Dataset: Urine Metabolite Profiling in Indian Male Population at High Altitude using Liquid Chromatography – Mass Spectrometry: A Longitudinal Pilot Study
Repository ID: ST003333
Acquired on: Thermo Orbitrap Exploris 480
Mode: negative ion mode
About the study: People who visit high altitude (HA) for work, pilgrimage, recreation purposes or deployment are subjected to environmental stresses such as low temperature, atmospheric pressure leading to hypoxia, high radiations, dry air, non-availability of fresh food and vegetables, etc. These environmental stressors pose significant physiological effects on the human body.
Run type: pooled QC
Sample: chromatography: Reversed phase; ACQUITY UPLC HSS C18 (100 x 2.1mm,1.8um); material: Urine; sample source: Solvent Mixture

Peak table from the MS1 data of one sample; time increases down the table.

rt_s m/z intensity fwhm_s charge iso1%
54 406.0644 3.3e6 5 - -
54 187.0372 3.2e6 5 - -
54 206.9597 3.1e6 3 - -
54 632.2020 3.1e6 9 1 32
54 172.0721 3.0e6 4 - -
55 259.0561 1.8e7 5 - -
55 367.0260 9.2e6 5 - -
55 388.0539 8.0e6 4 - -
55 252.0173 7.2e6 6 - -
55 336.8575 7.0e6 6 - -
55 168.9805 6.2e6 5 - -
55 196.9225 5.8e6 7 - -
55 272.9911 5.8e6 4 - -
55 232.8824 5.6e6 8 - -
55 111.0197 5.3e6 6 - -
55 152.9858 5.0e6 11 - -
55 155.0093 4.3e6 5 - -
55 139.0066 4.0e6 5 - -
55 423.0798 3.8e6 5 - -
55 287.0510 3.7e6 5 - -
55 218.9043 3.6e6 8 - -
55 248.0224 3.2e6 6 - -
55 352.8311 2.9e6 6 - -
55 771.1951 2.8e6 5 - -
55 207.0501 2.7e6 9 - -
55 292.9573 2.4e6 4 - -
55 721.0753 2.3e6 4 - -
56 601.1264 1.4e7 6 1 19
56 120.0380 1.1e7 9 - -
56 127.0033 7.2e6 5 - -
56 238.9832 7.0e6 5 - -
56 158.0453 6.6e6 5 - -
56 110.9578 6.6e6 5 - -
56 700.1945 3.9e6 5 - -
56 314.8758 3.5e6 6 - -
56 122.0243 3.4e6 3 - -
56 136.9910 2.7e6 5 - -
56 165.0220 2.7e6 4 - -
56 373.0443 2.6e6 4 - -
56 121.0389 2.6e6 7 - -
57 187.0717 2.0e7 5 - -
57 163.0606 1.1e7 4 - -
57 188.0558 1.1e7 4 - -
57 363.0101 3.2e6 5 - -
57 261.0717 2.7e6 5 - -
57 359.0386 2.3e6 5 - -
58 166.0140 1.7e7 5 1 7
58 124.0071 7.6e6 5 - -
58 153.0300 6.5e6 8 - -
58 175.0717 3.9e6 6 - -
58 343.9712 3.8e6 3 - -
58 267.1088 3.5e6 7 - -
58 208.9753 3.1e6 6 - -
58 155.0013 3.1e6 5 - -
58 262.0379 2.8e6 5 - -
58 132.0662 2.6e6 6 - -
59 133.0502 1.3e7 6 - -
59 147.0294 1.2e7 12 - -
59 365.0757 5.3e6 8 - -
59 430.9165 5.2e6 5 - -
59 411.0480 5.0e6 7 - -
59 254.0329 3.3e6 8 - -
59 321.9894 3.1e6 4 - -
59 436.9982 2.4e6 8 - -
60 505.1072 7.5e6 4 - -
60 421.0009 4.3e6 5 - -
60 326.9418 3.6e6 6 - -
61 130.9982 7.7e6 6 - -
61 434.0704 7.6e6 4 - -
61 453.0010 7.3e6 6 - -
61 244.0645 6.4e6 8 - -
61 226.3893 5.2e6 19 - -
61 383.0450 2.7e6 4 - -
61 187.0969 2.2e6 8 - -
62 245.0769 1.0e7 8 - -
62 235.0384 9.8e6 5 - -
62 351.0554 6.1e6 4 - -
62 763.1789 6.0e6 3 - -
62 281.0534 5.5e6 8 - -
62 201.1237 2.7e6 6 - -
62 291.0822 2.5e6 8 - -
63 197.0673 1.1e7 12 - -
63 111.0197 5.6e6 6 - -
63 387.0334 4.1e6 5 - -
63 137.0352 3.3e6 6 - -
64 359.0465 1.4e7 4 - -
64 220.9752 8.7e6 4 - -
64 289.0667 6.2e6 4 - -
64 392.0502 5.6e6 3 - -
64 271.0561 4.5e6 12 - -
64 381.0284 3.9e6 6 - -
64 467.0891 2.7e6 6 - -
65 433.0149 1.3e7 5 - -
65 503.0756 1.1e7 4 - -
65 124.9911 1.0e7 4 - -
65 168.0174 6.6e6 5 - -
65 173.0561 6.1e6 11 - -
65 134.0536 2.9e6 11 - -
65 252.0173 2.8e6 5 - -
65 210.0432 2.7e6 6 - -
65 174.0401 1.8e7 5 - -
65 147.0294 1.7e7 3 - -
65 236.9700 8.1e6 5 - -
65 124.0149 8.0e6 5 - -
65 120.9962 6.4e6 7 - -
65 357.0298 5.4e6 5 - -
65 336.0452 5.4e6 4 - -
65 204.0869 5.3e6 7 - -
65 433.0243 4.0e6 5 - -
65 623.0246 3.2e6 4 - -
65 115.0398 2.8e6 8 - -
66 231.0977 1.4e7 3 1 25
66 203.9964 1.3e7 4 - -
66 286.9692 1.1e7 5 - -
66 112.0514 8.9e6 9 - -
66 177.0398 6.9e6 8 - -
66 159.0293 6.6e6 8 - -
66 339.0311 3.7e6 5 - -
66 217.0345 2.8e6 6 - -
66 217.0822 2.5e6 7 - -
66 202.0713 2.3e6 5 - -
67 138.0192 1.1e7 3 - -
67 182.9961 8.2e6 5 - -
67 224.9702 7.5e6 4 - -
67 166.0141 7.4e6 5 - -
67 278.0870 4.5e6 6 - -
67 142.0505 4.5e6 5 - -
67 344.1084 4.3e6 4 - -
67 442.0756 4.2e6 4 - -
67 204.0505 3.4e6 6 - -
67 384.0374 2.4e6 4 - -
67 256.0928 2.4e6 7 - -
68 216.9085 1.0e7 12 - -
68 116.0350 1.0e7 9 - -
68 135.0309 6.3e6 4 - -
68 317.0502 4.6e6 7 - -
68 300.0825 3.7e6 4 - -
68 337.0764 3.3e6 6 - -
68 329.0648 2.4e6 4 - -
68 181.9944 2.3e6 3 - -
69 188.0558 1.8e7 11 1 8
69 188.0017 1.8e7 4 - -
69 194.9267 1.3e7 13 - -
69 415.0171 2.8e6 5 - -
69 241.0014 2.5e6 8 - -
70 180.0329 2.0e7 4 - -
70 310.9678 1.4e7 8 1 9
70 240.0504 1.1e7 5 1 14
70 323.0429 7.1e6 4 - -
70 440.0098 6.9e6 5 - -
70 537.9765 2.8e6 5 - -
70 189.9808 2.5e6 4 - -
71 405.0269 1.6e7 6 1 15
71 288.9860 9.8e6 7 1 7
71 534.0691 4.9e6 5 - -
71 387.0335 4.5e6 6 - -
71 130.9982 4.2e6 6 - -
71 421.0009 4.0e6 5 - -
71 448.0749 3.4e6 6 - -
71 350.1077 3.0e6 6 - -
71 641.1292 2.6e6 4 - -
71 512.0873 2.3e6 5 - -
71 367.0324 2.2e6 5 - -
72 115.0034 1.9e7 5 - -
72 220.9865 9.1e6 5 - -
73 173.0924 8.4e6 4 1 10
73 102.0558 3.5e6 6 - -
73 413.0966 2.8e6 7 - -
73 467.0892 2.6e6 7 - -
73 145.0613 2.3e6 6 - -
73 565.0561 2.2e6 5 - -
74 293.0325 1.9e7 5 1 13
74 401.0491 1.3e7 6 1 13
74 216.0981 1.2e7 6 1 9
74 303.0822 1.0e7 5 1 14
74 130.0506 8.7e6 8 - -
74 210.0433 6.9e6 5 - -
74 472.0793 6.7e6 5 1 15
74 285.0715 6.7e6 5 - -
74 173.0812 5.9e6 11 - -
74 374.1124 3.5e6 4 - -
74 172.0609 3.0e6 6 - -
74 137.0352 3.0e6 6 - -
74 265.0554 2.7e6 4 - -
74 223.0273 2.6e6 5 - -
74 274.0558 2.4e6 4 - -
75 268.9962 1.9e7 5 1 7
75 238.0381 1.0e7 6 - -
75 190.9649 4.4e6 5 - -
75 192.9804 4.4e6 5 - -
75 419.0927 3.4e6 6 - -
75 164.0381 3.3e6 5 - -
75 178.9649 2.7e6 4 - -
75 171.0403 2.6e6 4 - -
75 517.0597 2.5e6 7 - -
76 285.0605 1.8e7 12 - -
76 418.1086 1.2e7 7 1 19
76 258.0608 1.0e7 8 1 13
76 279.0710 8.6e6 5 - -
76 516.0753 8.3e6 6 1 18
